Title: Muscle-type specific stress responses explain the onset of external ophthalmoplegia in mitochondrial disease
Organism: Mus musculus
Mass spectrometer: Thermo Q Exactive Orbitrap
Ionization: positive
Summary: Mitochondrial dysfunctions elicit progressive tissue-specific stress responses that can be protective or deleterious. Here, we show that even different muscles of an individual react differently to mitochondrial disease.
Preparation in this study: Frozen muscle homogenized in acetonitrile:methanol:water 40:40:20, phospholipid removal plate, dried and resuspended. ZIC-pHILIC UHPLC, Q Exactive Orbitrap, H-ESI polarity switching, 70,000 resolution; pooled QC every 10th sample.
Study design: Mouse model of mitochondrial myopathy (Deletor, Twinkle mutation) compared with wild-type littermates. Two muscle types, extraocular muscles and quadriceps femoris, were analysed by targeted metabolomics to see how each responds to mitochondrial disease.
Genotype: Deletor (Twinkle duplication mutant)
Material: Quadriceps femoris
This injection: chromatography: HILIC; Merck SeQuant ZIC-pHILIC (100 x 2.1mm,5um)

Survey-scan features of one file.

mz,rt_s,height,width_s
438.645,552,2.9e5,12
217.911,552,2.8e5,14
466.590,552,2.3e5,11
364.712,552,2.2e5,14
490.548,552,1.8e5,8
292.212,552,1.5e5,11
243.826,552,1.2e5,7
288.782,553,6.3e5,15
502.624,553,1.8e5,16
141.999,555,3.7e5,11
384.702,555,3.4e5,16
386.240,555,2.7e5,11
464.668,555,2.3e5,13
454.639,555,1.4e5,9
167.049,556,1.6e6,9
464.906,556,5.9e5,6
431.141,556,2.0e5,7
87.044,556,1.7e5,6
388.720,557,1.3e6,26
612.677,557,6.8e5,7
466.904,557,5.0e5,6
176.869,557,5.0e5,12
232.041,557,3.4e5,6
139.123,557,2.6e5,21
652.630,557,1.9e5,8
390.974,558,2.7e6,7
316.786,558,2.5e6,9
205.004,558,6.3e5,6
340.830,558,5.9e5,7
469.097,558,1.9e5,7
476.744,559,2.4e6,7
338.832,559,2.3e6,7
278.830,559,2.1e6,7
414.744,559,1.8e6,7
392.971,559,1.6e6,7
378.786,559,1.6e6,8
349.118,559,1.5e6,13
176.872,559,1.3e6,5
438.788,559,1.2e6,8
370.754,559,1.2e6,7
538.745,559,1.1e6,7
478.742,559,9.9e5,7
638.700,559,8.5e5,7
176.867,559,7.4e5,7
492.927,559,6.6e5,3
428.930,559,6.3e5,5
640.699,559,4.4e5,5
440.786,559,4.3e5,6
238.876,559,3.9e5,7
430.927,559,3.0e5,5
96.068,560,2.5e6,5
576.700,560,6.0e5,6
372.752,560,4.7e5,7
616.910,562,1.7e6,7
418.995,562,1.6e6,16
554.909,562,1.3e6,15
418.001,562,1.2e6,12
351.158,562,1.1e6,10
618.908,562,6.3e5,9
716.865,562,5.0e5,17
150.066,562,4.2e5,7
241.232,563,2.0e6,17
282.087,563,1.2e6,12
117.066,563,6.7e5,8
169.117,563,5.3e5,17
359.088,563,4.8e5,7
141.582,564,2.7e6,8
109.076,564,1.8e6,9
82.053,564,1.2e6,44
241.157,564,1.0e6,15
240.731,564,7.8e5,15
150.103,564,6.7e5,13
179.129,564,5.2e5,17
225.106,564,4.4e5,19
61.906,564,4.4e5,7
95.060,565,2.5e6,10
797.284,565,1.4e6,8
576.141,565,1.3e6,9
280.082,565,1.0e6,13
240.832,565,5.4e5,13
57.688,565,4.1e5,7
60.532,565,3.5e5,6
153.066,566,2.4e6,16
695.075,566,1.6e6,12
645.097,566,1.1e6,6
595.621,566,1.1e6,7
696.202,566,7.8e5,6
154.073,566,5.8e5,6
286.116,566,5.6e5,12
201.016,566,5.0e5,10
125.071,566,4.8e5,13
91.687,566,4.7e5,12
66.123,566,3.1e5,5
356.995,567,2.4e6,17
60.281,567,2.1e6,15
194.092,567,2.0e6,15
258.110,567,1.8e6,13
126.103,567,1.3e6,15
759.328,567,1.1e6,8
240.829,567,7.0e5,15
556.036,567,6.7e5,8
606.014,567,5.5e5,9
124.087,569,1.8e6,15
356.001,569,1.7e6,14
456.951,569,1.4e6,15
81.045,569,1.0e6,12
68.049,569,4.4e5,13
224.103,570,2.9e6,16
121.567,570,1.4e6,15
244.137,570,1.2e6,14
795.030,570,5.9e5,12
180.113,571,8.3e5,16
188.103,571,4.1e5,9
134.081,572,9.9e5,12
274.092,572,5.9e5,9
166.098,572,4.3e5,5
121.063,572,3.4e5,7
452.217,573,2.2e6,20
474.056,573,1.6e6,7
138.600,573,1.6e6,8
314.148,573,7.0e5,8
171.149,573,6.0e5,56
334.919,573,3.9e5,7
476.054,573,3.5e5,5
138.919,574,2.6e6,9
338.832,574,2.4e6,17
234.963,574,2.1e6,8
205.118,574,1.5e6,9
194.085,574,1.3e6,24
272.919,574,1.1e6,7
116.071,574,7.4e5,36
348.069,574,6.0e5,10
56.050,574,5.8e5,15
372.875,574,5.7e5,7
97.040,574,5.2e5,5
190.107,574,4.6e5,38
285.156,574,4.5e5,9
86.060,574,3.4e5,21
98.926,574,3.1e5,13
119.090,574,2.8e5,6
105.074,574,2.3e5,5
395.890,576,9.6e5,10
440.786,576,4.6e5,14
187.108,576,4.3e5,9
401.214,577,1.5e6,12
438.788,577,1.3e6,16
478.742,577,1.0e6,13
295.934,577,6.9e5,12
356.156,577,4.4e5,6
137.046,577,2.0e5,13
333.889,578,2.5e6,12
234.840,578,2.3e6,16
191.103,578,1.4e6,9
433.846,578,1.1e6,10
352.991,578,8.1e5,7
332.147,578,6.3e5,10
495.846,578,6.0e5,10
197.975,578,5.7e5,10
533.802,578,5.6e5,9
589.297,578,5.6e5,10
435.844,578,4.6e5,7
576.701,578,4.6e5,12
221.042,578,4.4e5,9
194.118,578,4.4e5,27
595.802,578,4.0e5,9
471.801,578,3.0e5,7
236.838,578,2.9e5,14
397.888,578,2.7e5,9
390.947,578,2.5e5,5
260.172,578,2.3e5,8
309.227,578,1.4e5,10
638.701,579,8.6e5,14
416.741,579,6.4e5,12
207.918,579,4.7e5,8
640.699,579,4.6e5,10
251.944,579,3.9e5,8
146.081,579,3.4e5,9
189.087,579,3.4e5,8
676.656,579,2.9e5,10
280.828,579,2.7e5,10
578.698,579,2.5e5,9
418.740,579,2.0e5,6
243.063,579,1.9e5,5
308.091,579,1.8e5,8
370.103,579,1.5e5,7
350.121,579,1.5e5,9
476.744,580,2.1e6,14
180.872,580,1.6e6,16
370.754,580,1.5e6,13
414.744,580,1.5e6,14
160.901,580,9.1e5,16
538.745,580,8.4e5,15
222.112,580,5.2e5,20
371.845,580,3.6e5,9
225.131,580,3.5e5,21
232.041,580,3.3e5,15
514.700,580,2.9e5,9
120.070,580,2.9e5,8
695.758,580,2.8e5,6
243.981,580,2.6e5,10
